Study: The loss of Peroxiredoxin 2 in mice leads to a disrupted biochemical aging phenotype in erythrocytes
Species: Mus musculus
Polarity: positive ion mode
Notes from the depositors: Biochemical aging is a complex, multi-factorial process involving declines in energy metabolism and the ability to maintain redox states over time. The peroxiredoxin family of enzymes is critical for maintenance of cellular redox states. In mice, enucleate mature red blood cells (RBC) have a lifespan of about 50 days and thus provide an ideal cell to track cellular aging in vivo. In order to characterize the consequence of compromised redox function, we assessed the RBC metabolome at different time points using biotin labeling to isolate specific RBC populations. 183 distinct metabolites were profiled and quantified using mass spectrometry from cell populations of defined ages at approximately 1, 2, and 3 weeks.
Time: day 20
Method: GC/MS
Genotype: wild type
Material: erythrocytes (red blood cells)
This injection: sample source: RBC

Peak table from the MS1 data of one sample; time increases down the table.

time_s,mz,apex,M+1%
602,161.2,6.4e4,-
602,65.1,6.1e4,-
603,102.8,2.3e5,-
603,163.0,9.5e4,-
603,149.7,8.9e4,-
603,159.5,8.1e4,-
603,154.9,6.5e4,-
603,87.1,6.2e4,-
604,96.1,7.2e4,-
604,265.2,2.9e5,-
604,206.2,1.1e5,-
605,280.1,7.5e4,-
605,205.4,6.3e4,-
606,282.2,7.5e4,21
607,257.3,1.9e5,-
607,256.9,2.3e5,28
607,273.2,9.5e4,-
607,229.2,8.2e4,-
607,241.2,7.7e4,-
608,174.2,2.0e5,-
608,72.1,1.2e5,-
608,141.4,7.6e4,-
608,175.2,6.9e4,-
608,59.2,6.7e4,-
608,200.3,6.5e4,15
608,86.1,6.2e4,-
608,143.2,1.3e5,-
608,146.1,1.2e5,-
609,209.1,7.3e4,-
609,77.0,9.6e4,-
609,281.1,1.2e5,-
610,256.2,1.2e5,-
610,157.1,1.3e5,-
610,142.2,9.1e4,-
610,70.1,7.1e4,-
612,72.6,8.6e4,-
612,76.3,9.1e4,-
612,146.6,7.5e4,-
614,146.2,6.3e4,-
615,190.5,6.4e4,-
615,218.1,7.1e4,-
616,217.3,1.3e5,-
616,146.6,8.4e4,-
616,191.1,9.4e4,-
617,204.2,7.0e4,-
617,146.4,8.8e4,-
618,74.3,1.0e5,-
619,221.1,6.4e4,-
619,206.5,1.2e5,-
620,117.0,1.6e5,-
620,285.2,1.0e5,-
620,132.9,9.2e4,-
620,75.1,2.3e5,-
620,72.5,8.8e4,-
620,131.2,6.5e4,-
621,281.1,1.0e5,-
621,206.4,9.7e4,-
624,74.1,6.8e4,-
625,405.0,1.7e5,-
625,328.1,8.2e4,-
625,146.5,7.8e4,-
625,327.1,2.0e5,-
625,253.0,7.8e4,-
625,149.1,7.7e4,-
625,343.1,7.4e4,-
625,155.9,7.0e4,-
626,209.1,8.2e4,17
627,72.6,1.6e5,-
627,208.1,1.5e5,-
627,148.9,6.9e4,-
627,149.2,1.0e5,-
628,86.1,6.4e4,-
630,77.0,8.5e4,-
631,430.1,6.2e4,-
631,188.2,2.0e5,-
631,518.3,1.2e5,-
631,174.2,6.3e4,-
631,429.2,6.1e4,-
631,187.6,9.0e4,-
631,189.1,6.8e4,-
631,146.3,9.2e4,-
631,72.2,8.5e4,-
632,96.3,6.2e4,-
633,96.1,7.6e4,-
634,117.1,8.1e4,-
634,129.3,7.3e4,-
634,103.1,7.2e4,-
634,217.2,3.0e5,-
634,189.2,1.3e5,-
634,218.2,1.0e5,-
634,72.2,9.5e4,-
634,203.3,1.9e5,-
634,128.9,6.7e4,-
636,206.5,7.7e4,-
636,106.1,9.3e4,-
636,105.1,2.8e5,-
636,90.4,2.7e5,-
636,55.1,2.5e5,-
636,104.1,1.8e5,-
636,247.4,1.7e5,-
636,77.1,1.6e5,-
636,65.0,1.6e5,-
636,78.1,1.4e5,-
636,117.1,1.1e5,-
636,119.1,1.1e5,-
636,69.1,9.9e4,-
636,85.1,9.7e4,-
636,89.8,7.7e4,-
636,103.0,7.7e4,-
636,132.1,7.2e4,-
637,71.1,1.4e5,-
637,79.1,1.2e5,-
637,134.1,1.0e5,-
637,56.1,8.3e4,-
637,120.0,6.7e4,-
637,97.2,6.0e4,-
638,281.2,1.1e5,-
638,74.2,7.4e4,-
638,189.0,8.3e4,-
639,191.2,2.2e5,21
639,204.3,1.1e5,-
639,205.2,8.7e4,-
639,190.1,7.8e4,-
639,72.2,6.8e4,-
639,189.2,1.0e5,-
639,193.1,7.3e4,-
639,131.2,7.9e4,-
639,208.9,7.5e4,-
640,96.1,7.3e4,-
640,206.7,2.1e5,-
642,221.2,6.8e4,-
643,96.3,6.4e4,-
644,299.1,8.9e4,29
644,200.1,2.2e5,-
644,74.0,2.0e5,-
644,155.3,1.8e5,-
644,176.2,1.7e5,-
644,133.1,1.4e5,-
644,114.1,1.4e5,-
644,190.8,1.2e5,-
644,88.1,1.2e5,-
644,218.1,1.2e5,21
644,229.3,1.1e5,-
644,77.1,1.0e5,-
644,69.0,8.1e4,-
644,55.1,7.5e4,-
644,57.1,7.4e4,-
644,70.1,7.2e4,-
644,227.4,6.6e4,-
644,220.3,6.4e4,-
644,100.1,2.3e5,-
644,72.2,2.3e5,-
644,146.2,1.9e5,-
644,59.2,1.9e5,-
644,154.1,1.7e5,-
644,115.1,1.6e5,-
644,86.1,1.6e5,-
644,228.2,1.3e5,-
644,131.1,1.2e5,-
644,117.1,1.2e5,-
644,129.1,1.2e5,-
644,71.1,1.2e5,-
644,202.3,1.1e5,-
644,132.1,1.0e5,-
644,214.2,8.3e4,-
644,142.2,8.2e4,-
644,85.0,8.2e4,-
644,112.1,7.6e4,-
644,102.1,6.8e4,-
644,95.1,6.7e4,-
644,82.1,6.6e4,-
644,186.1,6.6e4,-
644,201.1,6.4e4,-
644,116.1,6.2e4,-
645,129.6,9.0e4,-
645,84.1,6.9e4,-
645,116.8,6.1e4,-
646,69.1,6.6e4,-
647,191.2,1.8e5,-
647,221.2,7.7e4,-
647,189.3,7.0e4,-
647,145.5,6.4e4,-
648,55.1,9.3e4,-
648,199.2,6.6e4,-
648,280.9,1.4e5,-
650,209.2,1.1e5,23
650,206.1,6.0e4,-
652,281.1,1.0e5,-
653,177.0,6.9e4,-
653,191.2,8.9e4,-
653,209.2,8.8e4,-
653,74.2,7.6e4,-
653,116.8,6.8e4,-
653,147.9,6.7e4,-
653,146.4,6.0e4,-
654,341.2,6.4e4,-
655,191.1,9.9e4,-
657,77.1,6.3e4,-
657,299.3,7.9e4,34
658,146.3,8.6e4,-
